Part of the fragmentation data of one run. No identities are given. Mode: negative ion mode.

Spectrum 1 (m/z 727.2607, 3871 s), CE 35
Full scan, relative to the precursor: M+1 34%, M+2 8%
large (>15%):
275.276, 355.171, 363.311, 373.271, 389.164, 406.253, 407.309, 433.186, 450.365, 451.260, 683.416, 709.400
small (<15%):
233.101, 475.192, 639.354, 675.272, 693.375, 708.429

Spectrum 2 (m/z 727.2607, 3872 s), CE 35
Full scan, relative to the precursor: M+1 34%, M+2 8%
large (>15%):
363.204, 373.228, 389.173, 407.186, 433.164, 451.174, 683.286, 709.289
small (<15%):
233.164, 275.165, 329.236, 355.285, 408.220, 452.207, 639.403, 684.242, 693.286, 710.380

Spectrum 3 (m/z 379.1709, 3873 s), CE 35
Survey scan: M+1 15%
large (>15%):
237.162, 283.130, 289.274, 291.180, 301.332, 333.285, 335.302, 341.247
small (<15%):
181.035, 209.255, 231.230, 257.251, 293.032, 303.176, 317.175, 343.224, 345.413, 361.326

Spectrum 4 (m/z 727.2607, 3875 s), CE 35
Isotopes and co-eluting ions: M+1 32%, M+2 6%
large (>15%):
275.215, 329.191, 355.287, 363.253, 373.182, 389.181, 406.286, 407.233, 433.174, 451.173, 683.416, 709.315
small (<15%):
243.144, 450.188, 475.216, 605.426, 639.371, 693.432

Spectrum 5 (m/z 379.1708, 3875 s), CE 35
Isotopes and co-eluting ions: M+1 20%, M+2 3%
large (>15%):
237.237, 283.190, 289.187, 291.166, 301.358, 333.162, 335.273
small (<15%):
121.061, 181.151, 247.127, 248.973, 257.100, 317.186, 341.148, 343.194, 345.301, 359.060, 361.028

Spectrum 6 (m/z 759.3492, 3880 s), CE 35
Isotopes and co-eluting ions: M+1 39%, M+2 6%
large (>15%):
257.197, 309.193, 310.185, 423.408, 495.575, 500.927, 512.510, 535.468, 563.381, 568.399, 576.018, 662.730, 669.224, 712.274, 713.949, 715.264, 740.268, 741.382

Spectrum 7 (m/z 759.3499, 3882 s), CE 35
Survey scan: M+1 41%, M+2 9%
large (>15%):
233.090, 310.151, 320.737, 361.416, 468.129, 469.377, 499.242, 501.279, 569.159, 592.989, 607.153, 629.357, 659.142, 668.875, 702.431, 712.827, 715.341, 727.399

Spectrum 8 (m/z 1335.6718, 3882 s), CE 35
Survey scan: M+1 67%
large (>15%):
1294.292, 1299.306, 1299.911

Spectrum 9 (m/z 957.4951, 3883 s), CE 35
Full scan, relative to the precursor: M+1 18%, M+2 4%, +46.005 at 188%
large (>15%):
454.505, 523.606, 524.528, 525.606, 596.408, 614.492, 732.630, 938.498
small (<15%):
453.447, 456.449, 595.365, 597.415, 613.568, 731.780, 733.662, 794.525, 894.504, 939.543

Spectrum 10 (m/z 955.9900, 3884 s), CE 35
large (>15%):
453.434, 523.418, 595.380, 613.499, 731.547, 937.501
small (<15%):
455.505, 456.393, 524.570, 551.540, 569.447, 596.479, 614.476, 713.578, 732.641, 793.494, 893.580, 938.562

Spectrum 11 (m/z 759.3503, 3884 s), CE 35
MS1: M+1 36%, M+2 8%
large (>15%):
309.221, 311.320, 414.101, 417.060, 449.122, 451.290, 501.402, 505.482, 549.191, 568.453, 581.554, 602.417, 637.084, 663.593, 701.896, 713.373, 740.249, 741.655

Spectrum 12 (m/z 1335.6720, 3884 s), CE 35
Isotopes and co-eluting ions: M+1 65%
large (>15%):
1155.557

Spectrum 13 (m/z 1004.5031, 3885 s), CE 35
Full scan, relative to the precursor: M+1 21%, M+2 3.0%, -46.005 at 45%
large (>15%):
722.481, 723.512, 752.478, 980.940
small (<15%):
372.267, 678.661, 681.261, 698.872, 740.801, 746.093, 798.524, 817.850, 842.400, 860.607, 914.723, 955.654, 974.216, 981.717

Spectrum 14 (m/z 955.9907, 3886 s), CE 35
large (>15%):
453.499, 523.474, 524.567, 595.348, 613.483, 731.617, 937.436
small (<15%):
551.551, 569.595, 596.415, 614.560, 713.684, 732.626, 793.533, 794.597, 893.647, 938.445

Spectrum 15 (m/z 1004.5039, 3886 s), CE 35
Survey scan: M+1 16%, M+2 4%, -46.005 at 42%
large (>15%):
437.919, 722.287, 723.507, 740.763, 741.530, 841.072, 842.338, 960.388, 980.991, 981.924
small (<15%):
523.165, 639.606, 698.428, 735.738, 746.438, 752.283, 815.819, 844.421

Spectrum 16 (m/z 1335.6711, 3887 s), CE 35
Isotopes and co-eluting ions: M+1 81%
large (>15%):
1239.997

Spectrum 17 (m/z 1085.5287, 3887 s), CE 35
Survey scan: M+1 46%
large (>15%):
825.192, 842.321, 843.235, 1067.331
small (<15%):
447.414, 490.257, 491.200, 591.652, 661.564, 689.757, 695.232, 707.526, 713.294, 715.515, 733.317, 791.474, 989.772, 1041.761

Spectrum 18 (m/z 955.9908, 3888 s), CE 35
large (>15%):
453.439, 523.494, 595.344, 613.603, 731.552, 937.483
small (<15%):
455.538, 524.560, 551.616, 569.499, 614.489, 713.610, 732.527, 793.520, 794.514, 893.712, 938.534

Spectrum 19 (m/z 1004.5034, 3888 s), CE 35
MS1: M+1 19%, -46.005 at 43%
large (>15%):
699.404, 722.549, 723.380, 746.196, 782.367, 842.547, 981.077
small (<15%):
368.275, 447.119, 623.595, 632.541, 653.462, 750.672, 768.871, 831.921, 843.458, 956.660, 986.359

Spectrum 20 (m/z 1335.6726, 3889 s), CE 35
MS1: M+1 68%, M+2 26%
large (>15%):
956.646, 1113.533, 1212.648

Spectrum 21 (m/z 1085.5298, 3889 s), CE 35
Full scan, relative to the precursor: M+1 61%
large (>15%):
447.526, 569.154, 751.694, 773.333, 791.322, 824.914, 825.595, 843.259, 843.861, 947.299, 989.572, 1053.765, 1067.569
small (<15%):
473.380, 491.216, 591.388, 809.089, 1007.634

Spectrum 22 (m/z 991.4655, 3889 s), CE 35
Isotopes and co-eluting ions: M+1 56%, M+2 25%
large (>15%):
655.897, 733.293, 747.385, 760.149, 805.402, 820.638, 947.341, 955.546, 967.676, 968.390, 972.953
small (<15%):
317.296, 391.288, 649.072, 748.496, 917.267, 948.007, 968.998

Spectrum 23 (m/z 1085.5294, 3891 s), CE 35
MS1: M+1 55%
large (>15%):
843.263
small (<15%):
398.110, 509.520, 569.742, 661.421, 707.497, 807.180, 825.413, 876.145, 907.809, 989.070, 1009.406, 1013.383, 1055.600, 1067.406

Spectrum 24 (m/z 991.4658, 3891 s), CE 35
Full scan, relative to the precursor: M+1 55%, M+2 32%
large (>15%):
753.194, 795.479, 805.617, 826.469, 927.243, 929.086, 945.362, 955.611, 973.397
small (<15%):
453.414, 569.474, 699.426, 707.344, 947.786, 958.935, 967.851, 968.771, 972.122

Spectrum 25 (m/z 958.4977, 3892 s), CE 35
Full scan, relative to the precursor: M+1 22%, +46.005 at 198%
large (>15%):
454.506, 455.474, 523.484, 524.516, 525.466, 526.554, 596.405, 597.329, 598.374, 614.500, 615.466, 732.612, 733.562, 734.658, 939.510, 940.474
small (<15%):
453.393, 457.469

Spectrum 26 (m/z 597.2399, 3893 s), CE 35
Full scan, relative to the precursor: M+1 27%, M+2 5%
large (>15%):
275.228, 321.313
small (<15%):
213.154, 257.140, 289.337, 291.036, 467.286, 553.105, 578.346, 579.190

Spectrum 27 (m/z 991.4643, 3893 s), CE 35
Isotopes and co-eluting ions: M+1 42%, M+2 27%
large (>15%):
361.408, 493.353, 545.459, 605.545, 630.044, 704.770, 733.196, 811.210, 860.382, 915.246, 931.468, 955.631, 956.739, 968.525, 973.668
small (<15%):
763.209, 895.375, 908.179

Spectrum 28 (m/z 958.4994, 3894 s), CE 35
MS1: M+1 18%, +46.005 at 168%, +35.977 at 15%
large (>15%):
454.410, 455.521, 523.541, 524.511, 525.532, 526.632, 596.348, 597.400, 615.532, 733.609, 734.681, 795.601, 796.545, 939.461, 940.459
small (<15%):
614.507, 732.510, 895.852

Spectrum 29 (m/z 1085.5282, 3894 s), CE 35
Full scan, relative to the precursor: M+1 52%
large (>15%):
511.206, 751.899, 792.495, 825.079, 844.163, 915.524, 920.596, 996.215, 1010.735, 1042.793
small (<15%):
491.425, 734.546, 841.478, 1028.279, 1067.779

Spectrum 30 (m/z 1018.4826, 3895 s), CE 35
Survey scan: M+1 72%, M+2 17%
large (>15%):
736.730, 775.117, 839.317, 870.879, 893.095, 955.831, 985.553, 995.549, 1000.198
small (<15%):
389.327

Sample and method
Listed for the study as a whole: Petroselinum crispum, blank sample
Mass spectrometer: LTQ-FT (Thermo Fisher Scientific)
Sample: cultivar: Paramount; tissue: root; treatment: cultivation shelf grown, 15N labeled; organism: Petroselinum crispum
Title: LC-MS analysis of parsley
